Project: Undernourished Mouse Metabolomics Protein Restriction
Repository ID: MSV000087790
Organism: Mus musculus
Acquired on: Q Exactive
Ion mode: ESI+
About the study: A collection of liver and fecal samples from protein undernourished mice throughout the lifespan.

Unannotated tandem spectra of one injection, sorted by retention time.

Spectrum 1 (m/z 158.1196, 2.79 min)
-----
55.9353	100
128.9522	89
72.9379	44
135.9469	38
112.1133	34
146.9629	28
107.9517	21
86.0973	19
56.0503	19
88.9693	19
125.0038	17
90.9487	17
153.9578	16
106.9931	15
89.9408	15
130.0666	12
114.9725	11
125.9623	10
-----

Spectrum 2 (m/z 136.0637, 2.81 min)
-----
136.0635	100
91.0554	34
118.0666	12
119.0366	4
119.0507	3
94.0409	2
72.9380	2
55.9353	1
105.0709	1
62.0699	1
-----

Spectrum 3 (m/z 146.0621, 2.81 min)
-----
118.0666	100
146.0619	55
72.0816	37
100.1134	16
91.0554	13
112.1135	11
74.0247	6
123.9661	5
129.1403	4
100.0767	4
82.0661	4
86.0973	3
106.0660	3
58.0661	3
88.9860	3
-----

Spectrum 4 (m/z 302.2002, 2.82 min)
-----
102.0926	100
302.1999	59
123.1185	24
81.0709	20
84.0817	11
62.0609	5
70.0659	5
116.0715	4
212.9101	4
72.0818	4
198.8848	3
205.1642	3
-----

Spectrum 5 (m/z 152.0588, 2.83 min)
-----
152.0586	100
135.0317	19
110.0363	9
59.0500	7
134.0621	4
97.0105	4
88.0051	3
109.8576	3
128.0472	3
124.0772	3
67.9533	2
51.8933	2
-----

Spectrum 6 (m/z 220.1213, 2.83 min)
-----
90.0561	100
220.1190	50
202.1099	29
124.0772	19
184.0986	18
72.0452	17
98.0247	16
143.0749	14
85.0659	11
142.0879	9
67.0552	8
98.0619	7
-----

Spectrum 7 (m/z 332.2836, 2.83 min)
-----
86.0975	100
203.1301	38
259.1933	31
121.1026	29
139.1133	28
243.1362	25
69.0708	21
215.1412	19
201.0896	17
93.0709	13
90.0559	10
84.0454	8
95.0867	8
81.0709	8
102.0562	8
97.0661	7
130.0663	7
67.0552	6
-----

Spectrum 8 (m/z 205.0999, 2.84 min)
-----
188.0742	100
146.0628	95
118.0674	40
144.0835	19
132.0833	10
159.0947	10
170.0632	7
143.0756	5
142.0679	4
130.0677	3
115.0563	2
117.0720	2
74.0250	2
205.1003	2
117.0596	1
91.0559	1
149.0261	1
160.0787	1
-----

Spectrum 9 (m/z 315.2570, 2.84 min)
-----
203.1315	100
139.1144	59
121.1035	51
259.1949	44
69.0713	41
81.0714	32
93.0719	30
97.1031	18
95.0873	14
97.0667	11
57.0713	10
55.0555	10
107.0877	9
83.0509	9
67.0556	9
185.1208	9
149.0990	8
79.0558	7
-----

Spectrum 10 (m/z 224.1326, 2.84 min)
-----
224.1324	100
93.0717	71
165.0578	37
79.0558	22
91.0560	20
121.0672	20
58.0664	14
119.0513	9
60.0822	8
155.9772	6
121.0866	6
200.9765	5
95.0511	5
120.0832	3
96.9393	3
114.9504	3
167.0932	3
77.0399	2
-----

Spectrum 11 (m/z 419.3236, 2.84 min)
-----
71.0869	100
149.0263	84
57.0712	53
85.1029	47
127.1508	6
86.0980	4
121.0306	4
-----

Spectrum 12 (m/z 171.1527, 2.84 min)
-----
171.1525	100
72.0458	90
89.0726	85
55.0556	30
83.0871	28
148.9802	13
130.9691	13
89.9416	12
71.9308	6
107.0875	6
86.0978	5
93.0715	5
79.0555	4
97.1031	4
111.0467	4
81.0715	4
107.9524	4
97.0665	3
-----

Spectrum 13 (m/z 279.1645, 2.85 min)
-----
149.0263	100
219.0612	18
201.0507	12
57.0712	5
121.0307	4
81.0713	3
173.0551	3
67.0555	2
95.0875	2
205.0894	2
171.0388	1
129.0721	1
75.9161	1
56.9812	1
-----

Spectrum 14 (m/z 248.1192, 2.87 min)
-----
248.1187	100
230.1081	24
215.0837	14
217.0999	8
202.0755	6
214.0759	3
218.1085	2
203.0841	2
66.0041	1
83.0881	1
53.0069	1
-----

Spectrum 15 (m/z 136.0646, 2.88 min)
-----
136.0644	100
91.0560	34
118.0675	13
119.0376	5
119.0514	2
72.9386	2
94.0670	1
-----

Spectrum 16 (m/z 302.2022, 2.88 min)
-----
102.0931	100
302.2016	51
123.1190	21
81.0713	18
84.0822	10
62.0613	6
128.1092	4
95.0871	3
58.0663	3
57.0710	3
72.0821	2
67.0555	2
86.0981	2
70.0666	1
234.1294	1
85.0660	1
221.7731	1
100.9937	1
-----

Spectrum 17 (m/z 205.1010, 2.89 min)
-----
188.0732	100
146.0621	92
118.0668	38
144.0828	17
159.0939	9
132.0826	9
170.0623	6
143.0748	4
142.0676	4
117.0713	2
115.0559	2
205.1003	2
130.0669	2
149.0256	1
91.0557	1
74.0246	1
-----

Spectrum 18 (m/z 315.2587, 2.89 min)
-----
203.1305	100
121.1029	56
139.1139	56
259.1936	45
69.0708	40
93.0711	30
81.0710	25
97.1026	18
55.0552	15
97.0661	14
95.0867	12
79.0552	12
157.1244	11
67.0552	11
149.0984	10
185.1189	8
83.0503	8
57.0710	7
-----

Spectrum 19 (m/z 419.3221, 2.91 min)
-----
71.0867	100
149.0257	80
57.0710	57
85.1025	50
127.1505	5
86.0979	5
333.3855	3
382.8939	3
-----

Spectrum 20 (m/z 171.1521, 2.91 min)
-----
171.1520	100
72.0456	93
89.0724	92
83.0868	29
55.0554	28
148.9793	15
130.9683	14
89.9412	12
86.0976	8
69.0710	5
125.0978	5
97.1030	5
93.0709	5
97.0664	4
107.0870	4
111.0458	4
79.0557	4
168.9490	3
-----

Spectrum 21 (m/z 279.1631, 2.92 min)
-----
149.0255	100
219.0600	15
201.0489	11
57.0710	6
121.0300	4
173.0537	3
95.0865	2
70.0661	2
136.0779	2
81.0708	2
205.0877	1
271.7152	1
72.9115	1
-----

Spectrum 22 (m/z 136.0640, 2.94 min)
-----
136.0638	100
91.0555	38
118.0668	12
119.0368	6
94.0662	2
119.0507	1
94.0411	1
55.9352	1
-----

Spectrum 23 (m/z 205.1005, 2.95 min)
-----
188.0734	100
146.0622	92
118.0669	39
144.0829	19
132.0828	10
159.0940	9
170.0624	6
143.0751	4
142.0669	4
130.0667	3
117.0716	3
115.0561	3
149.0260	2
205.0998	2
74.0247	2
91.0556	1
144.0462	1
160.0779	1
-----

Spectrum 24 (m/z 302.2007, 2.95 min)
-----
102.0929	100
302.2006	58
123.1186	22
81.0711	14
72.0818	14
84.0819	13
86.0977	11
62.0611	9
185.1672	6
213.1615	4
128.1085	4
95.0872	3
243.0425	2
125.9758	2
57.0710	2
58.0661	2
69.0709	2
-----

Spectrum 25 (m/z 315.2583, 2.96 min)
-----
203.1311	100
121.1032	68
139.1142	56
69.0711	39
259.1936	39
93.0713	29
81.0712	25
79.0554	18
97.1029	16
97.0662	16
55.0554	15
95.0872	13
107.0872	11
131.0875	10
149.0986	10
67.0554	9
111.1186	8
185.1204	8
-----

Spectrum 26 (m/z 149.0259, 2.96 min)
-----
149.0258	100
89.9413	51
121.0303	32
130.9686	29
107.9522	20
71.9304	18
65.0397	13
121.0416	13
93.0712	11
72.9383	7
125.9634	7
103.0560	7
79.0558	6
105.0711	6
147.1897	6
121.9683	5
121.0666	5
66.9488	5
-----

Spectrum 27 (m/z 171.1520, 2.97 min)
-----
72.0455	100
171.1516	99
89.0722	93
55.0553	33
83.0867	28
148.9791	19
89.9412	12
130.9681	9
79.0553	6
125.0974	5
86.0975	4
69.0709	4
97.1026	4
77.8964	3
121.9909	3
125.0610	3
67.0554	3
-----

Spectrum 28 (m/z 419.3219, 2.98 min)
-----
71.0866	100
149.0257	79
85.1024	44
57.0710	42
127.1499	8
70.0662	5
86.0976	5
72.0817	4
201.1266	3
313.9974	3
86.9569	3
328.4061	3
181.7799	2
104.0006	2
-----

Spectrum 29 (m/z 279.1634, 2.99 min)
-----
149.0256	100
201.0495	15
219.0599	15
57.0710	7
121.0302	6
81.0713	3
173.0545	2
67.0552	2
205.0891	2
70.0662	2
65.0396	2
86.0976	2
116.0716	2
204.0453	1
71.1053	1
-----

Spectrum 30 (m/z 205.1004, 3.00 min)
-----
188.0734	100
146.0622	95
118.0669	41
144.0829	19
132.0828	9
159.0940	8
170.0626	7
149.0257	5
143.0752	5
142.0674	4
130.0671	3
115.0560	3
117.0716	3
74.0248	2
205.1004	2
160.0780	1
91.0554	1
163.9426	1
-----
